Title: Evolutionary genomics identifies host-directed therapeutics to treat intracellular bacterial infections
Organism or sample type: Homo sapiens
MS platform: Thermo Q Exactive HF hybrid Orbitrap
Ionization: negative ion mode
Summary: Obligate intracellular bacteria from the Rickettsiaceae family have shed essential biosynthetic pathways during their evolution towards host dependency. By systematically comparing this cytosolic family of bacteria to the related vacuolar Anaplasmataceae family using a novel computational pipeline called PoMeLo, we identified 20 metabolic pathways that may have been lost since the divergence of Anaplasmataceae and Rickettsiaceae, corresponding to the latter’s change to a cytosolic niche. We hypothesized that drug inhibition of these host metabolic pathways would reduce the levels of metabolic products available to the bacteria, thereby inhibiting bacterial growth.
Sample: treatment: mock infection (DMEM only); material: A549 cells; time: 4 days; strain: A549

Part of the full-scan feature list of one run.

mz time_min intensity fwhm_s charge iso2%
316.104 4.24 2.9e5 3 - -
301.791 4.25 8.8e5 4 - -
939.524 4.25 6.0e5 8 - -
693.451 4.25 3.5e5 8 - -
758.536 4.25 2.5e5 9 - -
890.512 4.25 2.4e5 2 - -
1518.024 4.25 2.3e5 8 - -
645.443 4.25 2.2e5 9 - -
853.523 4.25 7.0e5 4 1 -
757.317 4.25 4.9e5 4 - -
465.327 4.25 4.5e5 15 - -
658.446 4.25 2.3e5 6 - -
1544.042 4.26 7.1e5 5 - -
773.311 4.26 2.8e5 4 - -
267.233 4.26 2.7e5 11 - -
839.507 4.26 2.5e5 3 - -
752.325 4.26 1.8e5 2 - -
1153.722 4.27 6.7e5 3 1 -
903.561 4.27 1.9e5 6 - -
283.256 4.27 1.8e5 16 - -
761.518 4.28 1.4e6 8 1 -
810.537 4.28 4.1e5 4 - -
1580.026 4.28 3.1e5 4 - -
742.540 4.28 1.8e5 4 - -
871.445 4.29 4.1e5 4 1 -
256.083 4.29 2.5e5 10 - -
754.465 4.29 9.1e5 3 1 -
344.135 4.29 6.6e5 34 - -
301.785 4.29 5.8e5 4 - -
1545.047 4.29 5.7e5 6 1 -
927.538 4.29 4.9e5 5 1 -
788.538 4.29 2.8e5 3 - -
756.322 4.29 2.3e5 3 - -
1465.973 4.30 3.8e5 2 - -
770.337 4.30 2.9e5 5 - -
1505.007 4.30 2.6e5 2 1 -
736.495 4.30 2.1e5 6 - -
1591.006 4.31 5.9e5 3 1 54
1567.006 4.31 5.0e5 5 1 -
809.538 4.31 4.3e5 5 - -
830.341 4.31 2.6e5 3 - -
915.524 4.32 6.8e5 4 1 -
736.331 4.32 5.4e5 3 - -
940.526 4.32 4.4e5 3 - -
652.457 4.32 3.1e5 3 - -
871.551 4.33 1.7e6 4 1 13
692.488 4.33 9.5e5 4 - -
646.303 4.33 7.5e5 3 1 -
301.796 4.33 7.0e5 5 - -
666.473 4.33 6.7e5 3 - -
223.028 4.33 6.7e5 5 - -
678.473 4.33 6.4e5 3 - -
239.060 4.33 5.5e5 4 - -
411.384 4.33 3.5e5 5 - -
803.198 4.33 2.9e5 4 - -
804.197 4.33 2.5e5 4 - -
775.562 4.34 4.4e5 3 - -
493.360 4.34 5.8e5 16 - -
742.306 4.34 4.1e5 3 - -
728.290 4.35 3.7e5 3 - -
693.493 4.35 2.9e5 3 - -
304.236 4.35 2.1e5 17 - -
301.788 4.36 8.3e5 2 - -
756.304 4.36 2.6e5 3 - -
507.376 4.37 8.5e5 12 - -
965.538 4.37 6.6e5 5 1 -
1594.047 4.37 4.3e5 5 1 -
546.384 4.37 3.8e5 4 - -
1466.978 4.37 2.8e5 6 - -
451.310 4.37 2.8e5 10 - -
250.145 4.37 2.1e5 25 - -
921.462 4.37 2.0e5 2 - -
298.130 4.38 6.2e5 33 - -
1492.998 4.38 3.8e5 3 - -
1596.066 4.38 3.1e5 3 - -
1555.015 4.38 2.6e5 3 - -
1571.062 4.38 1.9e5 4 - -
220.891 4.39 5.1e5 5 - -
1051.257 4.39 5.0e5 2 - -
895.536 4.39 3.8e5 13 - -
459.327 4.39 3.0e5 5 - -
505.397 4.39 2.6e5 9 - -
1558.068 4.40 1.0e6 4 1 44
220.885 4.40 7.1e5 5 - -
221.136 4.40 4.1e5 6 - -
808.572 4.40 2.8e5 3 - -
758.458 4.40 2.5e5 4 - -
659.512 4.40 1.5e6 4 1 -
301.792 4.40 1.3e6 7 - -
1407.017 4.40 5.8e5 3 1 -
221.142 4.40 2.9e5 5 - -
625.505 4.40 2.1e5 17 - -
716.536 4.42 1.7e6 4 1 -
590.420 4.42 8.1e5 4 - -
736.526 4.42 2.6e5 2 - -
488.360 4.42 2.0e5 4 - -
787.535 4.42 1.2e6 19 - -
801.540 4.42 4.9e5 3 - -
1508.054 4.42 4.4e5 2 - -
413.291 4.42 2.0e5 4 - -
1433.035 4.43 6.4e5 4 1 54
508.375 4.43 2.7e5 17 - -
1545.039 4.43 2.6e5 4 - -
675.390 4.43 2.6e5 7 - -
269.249 4.43 2.2e5 8 - -
817.525 4.44 3.3e5 3 - -
762.511 4.44 3.1e5 5 - -
1492.995 4.44 2.1e5 3 - -
590.256 4.45 7.3e5 3 - -
836.545 4.45 5.4e5 6 - -
1518.009 4.45 3.3e5 4 - -
1594.029 4.45 2.5e5 2 - -
389.343 4.46 1.0e6 4 1 -
769.504 4.46 1.0e6 4 - -
584.300 4.46 8.4e5 3 1 -
867.541 4.46 7.6e5 3 1 -
669.451 4.46 6.8e5 15 1 -
451.312 4.46 2.7e5 3 - -
903.562 4.46 1.9e5 3 - -
785.533 4.46 1.1e6 2 - -
780.481 4.46 8.0e5 4 1 -
684.462 4.46 5.3e5 4 1 -
338.197 4.46 2.7e5 24 - -
505.353 4.46 2.2e5 7 - -
256.083 4.46 2.1e5 10 - -
297.153 4.46 2.1e5 5 - -
331.266 4.46 2.0e5 5 - -
353.200 4.46 1.9e5 4 - -
325.311 4.47 3.2e5 6 - -
394.263 4.47 2.3e5 10 - -
734.481 4.48 1.1e6 4 - -
862.619 4.48 6.4e5 4 1 -
848.602 4.48 4.5e5 3 1 -
941.539 4.48 2.2e5 4 - -
351.327 4.48 6.1e5 4 - -
834.587 4.48 4.6e5 4 1 -
893.557 4.48 3.9e5 3 - -
425.364 4.49 4.1e5 17 - -
1435.997 4.49 3.6e5 3 - -
439.307 4.49 2.1e5 9 - -
828.564 4.50 1.1e6 4 1 -
820.572 4.50 2.6e5 4 - -
732.521 4.50 1.8e5 2 - -
685.526 4.51 1.2e6 4 1 -
795.521 4.51 6.2e5 6 - -
662.477 4.51 6.0e5 3 1 -
830.341 4.51 5.1e5 3 - -
1437.067 4.51 3.4e5 3 1 -
1584.083 4.51 2.3e5 2 - -
712.493 4.51 2.1e5 5 - -
742.552 4.51 1.6e6 4 1 12
758.459 4.51 2.9e5 7 - -
808.574 4.51 2.1e5 2 - -
818.522 4.51 2.0e5 4 - -
418.326 4.51 1.9e5 4 - -
301.787 4.52 1.0e6 12 - -
409.311 4.52 6.3e5 4 - -
827.556 4.52 4.1e5 4 - -
712.295 4.52 3.4e5 3 - -
233.154 4.52 2.7e5 23 - -
725.509 4.52 2.1e5 2 - -
1449.074 4.52 2.1e5 3 - -
1460.122 4.53 3.5e5 2 1 -
505.397 4.53 2.4e5 6 - -
1459.049 4.54 3.9e5 4 - -
1560.083 4.54 2.9e5 3 - -
835.524 4.54 1.7e6 4 - -
809.519 4.54 1.6e6 3 - -
619.435 4.54 1.0e6 6 1 -
753.543 4.54 5.8e5 3 1 -
1496.043 4.54 3.6e5 2 1 -
742.305 4.54 2.2e5 2 - -
766.504 4.55 6.3e5 4 1 -
254.220 4.55 5.5e5 16 - -
728.289 4.55 3.1e5 3 - -
292.192 4.55 2.6e5 4 - -
1522.057 4.56 5.1e5 3 - -
241.217 4.56 2.3e5 13 - -
534.303 4.57 8.7e5 3 1 -
367.358 4.57 2.8e5 11 - -
1524.064 4.57 1.9e5 2 - -
437.291 4.57 1.8e5 3 - -
830.518 4.58 3.5e5 8 - -
836.554 4.58 3.0e5 6 - -
708.447 4.58 2.5e5 9 - -
316.104 4.58 2.2e5 6 - -
505.353 4.58 2.0e5 3 - -
359.154 4.58 1.8e5 6 - -
646.454 4.59 1.6e6 8 - -
507.478 4.59 4.8e5 4 - -
765.504 4.59 3.1e5 4 - -
935.568 4.59 2.7e5 3 - -
283.256 4.59 2.5e5 12 - -
765.539 4.59 7.2e5 9 1 -
1466.046 4.59 5.5e5 4 1 66
1452.028 4.59 3.9e5 8 - -
499.380 4.59 2.3e5 3 - -
1573.076 4.59 2.0e5 3 - -
1477.047 4.60 7.1e5 4 - -
860.490 4.60 2.8e5 6 - -
